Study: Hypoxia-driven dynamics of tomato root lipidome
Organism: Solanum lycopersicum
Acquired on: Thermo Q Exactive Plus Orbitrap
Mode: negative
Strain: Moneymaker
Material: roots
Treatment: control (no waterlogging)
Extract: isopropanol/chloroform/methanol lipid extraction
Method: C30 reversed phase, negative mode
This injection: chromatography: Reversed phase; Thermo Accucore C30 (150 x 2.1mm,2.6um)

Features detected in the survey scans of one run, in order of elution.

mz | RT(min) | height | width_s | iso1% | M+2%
244.8486 | 7.23 | 7.8e4 | 21 | - | -
100.9245 | 7.26 | 4.8e5 | 33 | - | -
670.4462 | 7.28 | 1.3e5 | 10 | 32 | -
525.3800 | 7.28 | 1.1e5 | 11 | - | -
193.9309 | 7.28 | 6.1e4 | 107 | - | -
287.9037 | 7.28 | 5.4e4 | 43 | - | -
856.5345 | 7.31 | 7.9e4 | 30 | - | -
163.8964 | 7.31 | 7.6e4 | 21 | - | -
206.8827 | 7.31 | 7.1e4 | 35 | - | -
116.8861 | 7.31 | 7.1e4 | 78 | - | -
508.3409 | 7.34 | 3.8e5 | 19 | 27 | -
433.3324 | 7.39 | 9.4e4 | 16 | - | -
115.9236 | 7.42 | 1.4e5 | 38 | - | -
116.9237 | 7.42 | 9.6e4 | 53 | - | -
627.4116 | 7.44 | 8.8e4 | 25 | 44 | -
414.1718 | 7.47 | 1.8e5 | 16 | 24 | -
433.2958 | 7.47 | 6.0e4 | 24 | - | -
112.9807 | 7.50 | 1.5e5 | 29 | - | -
112.9808 | 7.50 | 1.5e5 | 6 | - | -
112.9460 | 7.50 | 1.4e5 | 21 | - | -
158.9814 | 7.50 | 1.2e5 | 14 | - | -
158.9106 | 7.50 | 8.8e4 | 30 | - | -
159.0409 | 7.50 | 8.1e4 | 16 | - | -
437.2055 | 7.50 | 5.5e4 | 17 | - | -
112.9448 | 7.55 | 1.5e5 | 35 | - | -
115.8787 | 7.55 | 1.4e5 | 60 | - | -
115.9152 | 7.55 | 1.4e5 | 75 | - | -
703.5051 | 7.55 | 1.1e5 | 21 | 54 | -
465.3044 | 7.60 | 2.6e5 | 19 | 49 | -
309.2074 | 7.60 | 1.7e5 | 16 | 17 | -
768.4825 | 7.60 | 6.7e4 | 25 | - | -
146.9222 | 7.63 | 3.2e5 | 143 | - | -
117.9239 | 7.63 | 1.7e5 | 14 | - | -
115.9595 | 7.63 | 1.4e5 | 18 | - | -
158.9815 | 7.63 | 1.3e5 | 21 | - | -
369.1740 | 7.63 | 1.2e5 | 16 | - | -
159.0392 | 7.63 | 1.1e5 | 18 | - | -
456.2186 | 7.63 | 5.7e4 | 14 | - | -
168.8352 | 7.63 | 5.7e4 | 25 | - | -
403.3067 | 7.65 | 1.2e5 | 10 | - | -
